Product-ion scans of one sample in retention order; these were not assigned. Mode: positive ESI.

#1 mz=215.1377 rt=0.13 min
(84.0790,21)
(112.9178,24)
(113.9473,82)
(127.0797,16)
(128.0821,19)
(131.0756,62)
(131.9567,16)
(154.9257,30)
(154.9715,88)
(173.0879,35)
(173.1230,100)
(197.1103,33)
(198.1159,21)
(198.1252,24)

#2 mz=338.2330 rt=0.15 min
(59.0628,100)
(60.0659,18)
(60.0827,18)
(88.1149,5)
(149.0237,6)
(233.9235,4)
(254.1567,6)
(256.9693,7)
(279.0987,5)
(279.1561,10)
(280.0997,9)
(280.1711,6)
(296.9548,11)
(321.2322,6)

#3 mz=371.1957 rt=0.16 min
(59.0621,86)
(88.1129,4)
(101.0584,4)
(129.0552,18)
(147.0616,4)
(241.1749,9)
(259.1888,4)
(268.9813,13)
(308.9729,6)
(326.9357,6)
(354.2897,12)
(354.3410,7)
(354.3689,4)
(371.1951,100)

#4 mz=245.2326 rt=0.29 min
(59.0617,99)
(84.0795,32)
(100.0737,50)
(102.9653,59)
(112.1097,57)
(128.9500,49)
(129.1349,72)
(143.9899,28)
(144.0544,41)
(161.0865,20)
(171.1436,94)
(186.1065,31)
(203.1317,53)
(228.1185,100)

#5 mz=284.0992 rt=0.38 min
(109.9179,9)
(112.8956,70)
(114.8937,18)
(135.0294,11)
(152.0562,77)
(185.9404,15)
(186.8246,11)
(201.9338,100)
(202.9664,10)
(208.0089,20)
(210.0130,12)
(226.0223,9)
(245.9539,8)
(284.0995,26)

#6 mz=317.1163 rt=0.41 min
(136.9401,100)
(218.9436,44)
(234.9181,24)
(256.9835,3)
(317.1135,8)

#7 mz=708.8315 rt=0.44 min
(136.9399,16)
(218.9417,11)
(234.9159,43)
(316.9196,47)
(332.8941,52)
(414.8968,40)
(430.8665,6)
(512.8745,78)
(528.8505,12)
(610.8492,100)
(626.8307,4)
(708.8275,80)

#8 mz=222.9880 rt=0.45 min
(88.0205,2)
(123.0830,2)
(123.1209,1)
(124.9228,2)
(134.0270,4)
(138.9375,3)
(140.9374,4)
(149.0220,14)
(151.0524,1)
(163.1131,1)
(177.0541,3)
(195.1087,3)
(206.0793,1)
(222.9900,100)

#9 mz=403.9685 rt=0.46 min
(69.0356,2)
(93.0707,3)
(105.0711,31)
(121.0649,24)
(129.0547,4)
(147.0654,5)
(208.0132,2)
(267.1222,18)
(281.1003,4)
(369.1732,4)
(387.1810,100)

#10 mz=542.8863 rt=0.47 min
(136.9395,38)
(138.9369,21)
(166.9520,44)
(265.0738,35)
(316.9150,20)
(346.9278,52)
(347.0873,21)
(362.9001,46)
(426.1337,20)
(444.9010,29)
(445.0488,23)
(469.1544,20)
(498.9357,26)
(542.8824,100)

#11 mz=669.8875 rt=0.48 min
(195.9769,19)
(389.9983,9)
(391.9323,16)
(413.9011,7)
(425.1380,100)
(426.1369,58)
(527.9299,8)
(571.9122,8)
(571.9742,9)
(572.1199,6)
(609.7695,9)
(609.8839,23)
(626.0239,9)
(669.8974,76)

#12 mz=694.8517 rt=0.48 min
(176.8732,10)
(309.1292,11)
(316.9266,14)
(318.9201,7)
(332.8876,7)
(425.1392,100)
(426.1398,13)
(427.1420,8)
(438.8592,7)
(498.9029,9)
(514.8152,7)
(579.5339,37)
(596.8628,13)
(634.8179,13)

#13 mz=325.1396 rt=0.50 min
(136.9424,1)
(160.8968,1)
(166.9491,2)
(180.1735,1)
(208.1701,3)
(209.0582,3)
(226.9877,1)
(233.1532,1)
(264.9146,2)
(265.0709,1)
(279.1206,1)
(307.2400,1)
(308.2227,1)
(325.1381,100)

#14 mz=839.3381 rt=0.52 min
(425.1359,47)
(453.1672,100)
(839.3436,19)

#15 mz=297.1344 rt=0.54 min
(105.0719,7)
(129.0571,2)
(133.0643,100)
(149.0225,24)
(150.0257,24)
(151.0769,4)
(181.0533,2)
(205.0859,3)
(206.0907,6)
(279.1223,14)
(279.2327,7)
(280.1292,2)
(280.1623,13)

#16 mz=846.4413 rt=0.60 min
(119.0865,12)
(135.0812,4)
(281.1389,8)
(295.1177,2)
(397.2015,3)
(415.2112,100)
(432.2378,51)
(846.4409,23)

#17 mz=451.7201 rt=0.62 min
(73.0658,8)
(133.0631,55)
(135.0724,11)
(239.1425,15)
(300.1366,33)
(434.2210,100)

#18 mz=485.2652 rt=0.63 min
(71.0624,34)
(101.0619,3)
(185.0072,1)
(217.1377,1)
(283.1678,2)
(284.1871,2)
(325.0880,1)
(424.9884,1)
(425.1273,3)
(450.3456,1)
(468.3148,6)
(468.3509,5)
(485.2656,100)

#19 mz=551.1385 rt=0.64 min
(453.1670,100)
(551.1428,12)

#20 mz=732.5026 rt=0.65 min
(318.2994,100)
(453.1656,9)
(454.1699,13)
(732.5059,11)

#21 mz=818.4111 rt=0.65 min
(119.0861,9)
(135.0796,2)
(281.1380,6)
(387.1824,29)
(404.2062,12)
(415.2106,100)
(432.2349,48)
(818.4100,39)

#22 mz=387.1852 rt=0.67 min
(105.0702,26)
(119.0489,2)
(121.0648,5)
(175.0158,33)
(231.0794,6)
(267.1228,3)
(275.0684,11)
(331.1313,100)

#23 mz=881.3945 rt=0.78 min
(453.1667,35)
(467.1828,100)
(881.3826,28)

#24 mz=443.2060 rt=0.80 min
(59.0637,6)
(107.0848,2)
(117.0692,3)
(119.0857,62)
(133.0687,2)
(135.0798,3)
(147.1185,5)
(170.1541,3)
(291.1237,2)
(309.1367,2)
(339.3008,3)
(390.3264,2)
(398.1992,2)
(443.2058,100)

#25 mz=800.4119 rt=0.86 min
(119.0860,8)
(135.0805,2)
(281.1375,4)
(313.1214,11)
(369.1833,49)
(386.2119,31)
(415.2107,100)
(432.2360,30)
(800.4155,51)

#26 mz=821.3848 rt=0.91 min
(407.1374,13)
(407.1815,48)
(407.2824,3)
(423.1611,5)
(437.1927,58)
(453.1660,100)
(821.3859,28)

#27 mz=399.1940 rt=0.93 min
(83.0502,3)
(119.0856,13)
(175.0153,4)
(227.0471,8)
(235.1496,3)
(250.0922,2)
(283.1089,4)
(287.0671,17)
(317.1194,9)
(343.1302,100)
(382.2986,4)
(399.1938,92)

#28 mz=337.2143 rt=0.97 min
(59.0618,55)
(84.0771,2)
(133.0639,4)
(159.1161,3)
(187.1112,5)
(221.1114,1)
(254.0896,3)
(254.1470,1)
(277.1788,3)
(279.0922,8)
(295.2137,1)
(319.1929,1)
(319.2698,2)
(337.2114,100)

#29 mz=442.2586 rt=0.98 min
(59.0622,10)
(119.0878,21)
(133.0625,4)
(157.1032,2)
(239.1432,7)
(240.1406,2)
(263.1181,7)
(263.1329,10)
(301.1507,3)
(397.1875,10)
(397.2055,15)
(425.0787,2)
(425.2994,13)
(442.2582,100)

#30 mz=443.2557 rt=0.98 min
(59.0633,24)
(101.1061,1)
(119.0866,23)
(120.0931,2)
(121.0029,2)
(147.1155,4)
(197.0796,1)
(264.1342,3)
(301.1323,3)
(323.1768,1)
(383.1735,1)
(398.2074,3)
(425.3843,2)
(443.2558,100)

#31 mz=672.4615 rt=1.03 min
(163.0750,2)
(274.2736,100)
(275.2772,3)
(276.2804,3)
(531.3627,3)
(599.2574,5)
(637.2554,2)
(655.3188,27)
(655.4810,2)

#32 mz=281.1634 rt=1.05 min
(57.0736,3)
(121.0286,5)
(122.0331,4)
(123.0313,4)
(149.0226,57)
(150.0261,79)
(151.0281,100)
(205.0868,4)
(206.0914,9)
(207.0911,17)
(235.2459,3)
(245.2221,5)
(263.2387,5)
(281.1669,38)

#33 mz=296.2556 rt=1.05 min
(121.0283,3)
(149.0228,100)
(205.0851,14)
(279.1588,20)
(296.2555,29)

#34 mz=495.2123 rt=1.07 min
(59.0602,2)
(86.0959,1)
(97.0786,2)
(124.9993,3)
(184.0706,48)
(185.0749,17)
(215.0395,1)
(435.1277,2)
(435.1372,1)
(435.1577,10)
(437.1645,2)
(475.8004,2)
(477.3277,6)
(495.2132,100)

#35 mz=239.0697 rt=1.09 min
(77.0471,19)
(84.0439,29)
(84.0862,17)
(105.0337,54)
(113.0540,16)
(119.0873,17)
(127.0514,17)
(157.0139,11)
(163.0751,100)
(170.0750,20)
(197.0907,84)
(198.1008,13)
(221.1030,14)
(221.1554,14)

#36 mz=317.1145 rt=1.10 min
(82.0798,1)
(83.0874,1)
(155.1472,1)
(156.1459,1)
(254.2492,1)
(256.9598,2)
(256.9736,2)
(264.2393,4)
(281.2448,3)
(281.2645,1)
(282.2519,19)
(299.2669,1)
(300.2618,10)
(317.1153,100)

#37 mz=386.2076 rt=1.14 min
(57.0732,3)
(119.0857,6)
(131.0863,3)
(159.0802,10)
(173.1312,7)
(187.1122,5)
(200.1200,3)
(201.1264,5)
(215.1415,32)
(219.1366,14)
(313.1197,100)
(333.3162,3)
(369.1882,40)
(386.2087,61)

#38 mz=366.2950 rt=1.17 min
(88.1136,100)
(91.0560,3)
(238.2516,4)
(274.2287,3)
(279.0883,3)
(330.3146,11)
(331.2584,7)
(348.2870,11)
(349.2702,3)

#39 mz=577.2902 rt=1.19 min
(59.0617,6)
(133.0832,4)
(177.1087,5)
(233.1936,5)
(234.1930,5)
(277.2197,6)
(278.2202,11)
(280.1537,4)
(419.1910,15)
(448.2561,6)
(517.3159,8)
(559.3840,8)
(560.3841,62)
(577.2908,100)

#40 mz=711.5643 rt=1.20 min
(142.1568,2)
(172.1685,2)
(313.2336,6)
(313.2529,3)
(313.3207,100)
(711.5617,20)

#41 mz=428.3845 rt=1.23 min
(59.0633,25)
(88.1140,3)
(119.0869,2)
(120.0899,2)
(133.0633,5)
(249.1134,4)
(367.3399,2)
(368.1992,1)
(392.3041,2)
(397.1989,3)
(411.1838,5)
(411.3002,1)
(411.3264,3)
(428.3859,100)

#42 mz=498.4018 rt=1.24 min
(89.0599,4)
(133.0838,5)
(177.1141,3)
(201.1837,3)
(229.2219,2)
(239.1449,1)
(283.1796,2)
(327.2034,21)
(372.9695,4)
(397.1898,1)
(399.2528,3)
(463.3607,2)
(481.3734,17)
(498.3993,100)

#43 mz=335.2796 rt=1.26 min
(59.0623,11)
(88.1155,8)
(89.0604,40)
(89.1147,15)
(109.0993,9)
(120.0872,12)
(133.0833,35)
(133.0993,10)
(145.1062,14)
(149.0246,54)
(195.1216,100)
(256.9655,34)
(275.1079,14)
(293.9758,15)

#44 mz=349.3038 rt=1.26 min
(59.0637,37)
(71.0643,4)
(83.0855,2)
(113.0553,4)
(137.0648,4)
(149.0219,5)
(247.2308,3)
(296.9101,4)
(314.2873,9)
(314.9225,4)
(332.1726,3)
(332.2574,11)
(332.2684,8)
(349.3072,100)

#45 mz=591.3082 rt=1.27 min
(59.0655,2)
(133.0878,4)
(177.1144,4)
(291.2329,6)
(292.2239,3)
(312.2375,3)
(313.2349,24)
(313.3224,66)
(448.2828,3)
(533.2639,3)
(573.4089,2)
(574.3903,4)
(574.4156,20)
(591.3160,100)

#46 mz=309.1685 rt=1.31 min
(89.0612,16)
(105.0703,6)
(133.0636,46)
(133.0842,9)
(151.0958,29)
(152.1010,26)
(159.1139,6)
(187.1139,9)
(201.0885,6)
(231.1016,34)
(249.1071,19)
(274.2280,9)
(291.2469,8)
(292.2557,100)

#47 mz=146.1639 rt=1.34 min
(55.0549,2)
(58.0658,7)
(72.0824,86)
(75.0938,5)
(84.0818,26)
(112.1127,31)
(129.1397,26)
(146.1647,100)

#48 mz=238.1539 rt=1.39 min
(84.0829,16)
(109.0403,3)
(113.0346,5)
(137.0327,4)
(153.1041,5)
(154.0740,8)
(165.0879,6)
(195.1062,5)
(196.1417,14)
(203.1301,5)
(220.1331,8)
(221.1411,8)
(221.1519,6)
(238.1538,100)

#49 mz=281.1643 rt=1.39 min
(121.0285,6)
(122.0337,3)
(123.0346,5)
(149.0221,51)
(150.0267,82)
(151.0281,100)
(197.1372,2)
(202.0544,3)
(205.0817,6)
(206.0887,7)
(207.0940,18)
(221.0974,3)
(265.0152,4)
(281.1645,31)

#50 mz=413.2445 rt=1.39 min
(59.0627,30)
(69.0461,1)
(88.1119,1)
(119.0859,1)
(133.0660,9)
(133.1017,1)
(180.8906,1)
(189.0105,1)
(279.1187,3)
(395.3058,3)
(396.2971,1)
(396.3195,1)
(413.2474,100)

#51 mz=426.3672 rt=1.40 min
(59.0649,94)
(88.1138,57)
(88.1219,10)
(133.0653,100)
(134.0642,30)
(259.1316,34)
(265.1364,26)
(301.1410,55)
(307.2694,83)
(385.0788,41)
(385.1959,52)
(409.1845,42)
(409.2902,32)
(409.3059,32)

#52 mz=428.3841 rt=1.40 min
(59.0625,31)
(74.0977,3)
(88.1141,4)
(267.1543,4)
(300.2447,2)
(327.1869,2)
(369.1164,1)
(370.2847,2)
(375.3195,1)
(392.3200,2)
(411.1841,1)
(411.2180,8)
(411.3000,2)
(428.3866,100)

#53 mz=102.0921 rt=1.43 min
(58.0710,2)
(59.9011,2)
(60.0474,100)
(60.0831,26)
(74.1003,3)
(84.0847,3)
(102.0925,94)

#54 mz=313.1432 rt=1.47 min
(91.0551,71)
(121.0300,5)
(142.1593,3)
(149.0225,100)
(169.1020,4)
(172.1758,7)
(205.0864,17)
(211.1557,5)
(212.0892,5)
(240.1352,4)
(268.2643,30)
(295.2198,6)
(295.2596,3)
(296.2263,8)

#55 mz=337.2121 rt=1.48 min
(59.0631,100)
(254.1490,4)
(279.0952,7)
(337.2145,61)

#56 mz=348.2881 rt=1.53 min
(98.9898,9)
(113.0620,16)
(136.0627,18)
(176.9883,8)
(198.1570,8)
(235.1448,6)
(239.2335,5)
(303.2570,6)
(307.1582,6)
(313.2711,35)
(331.0057,27)
(331.1721,9)
(331.2668,54)
(348.2930,100)

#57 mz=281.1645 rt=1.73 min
(84.0784,2)
(121.0306,4)
(122.0308,4)
(123.0344,4)
(149.0226,59)
(150.0257,85)
(151.0272,100)
(205.0856,3)
(206.0868,6)
(207.0918,20)
(239.1438,4)
(281.1664,40)

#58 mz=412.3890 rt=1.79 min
(59.0622,39)
(84.0863,1)
(102.1278,3)
(133.0974,2)
(219.1727,2)
(293.1715,7)
(352.2104,8)
(395.2397,3)
(395.3323,3)
(412.3905,100)

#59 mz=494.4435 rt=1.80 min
(59.0604,5)
(88.1133,100)
(125.0013,10)
(163.0132,11)
(164.0125,8)
(256.0947,5)
(351.1437,6)
(435.2737,13)
(435.3046,14)
(459.2748,9)
(476.2261,40)
(477.2824,24)
(477.3145,12)
(492.7599,7)

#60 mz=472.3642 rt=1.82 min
(59.0632,15)
(119.0826,77)
(120.0902,20)
(121.0674,41)
(199.1711,24)
(209.1150,29)
(261.2148,17)
(305.2442,18)
(315.1786,34)
(315.1945,27)
(389.1620,47)
(416.2053,27)
(455.3281,44)
(455.3434,100)

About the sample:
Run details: method: positive mode QTOF; run type: pooled QC
Study: Metabolomics Workbench ST000680 - GNPS - Functional genomics study on Non Alcoholic fatty liver disease (NAFLD) - part III
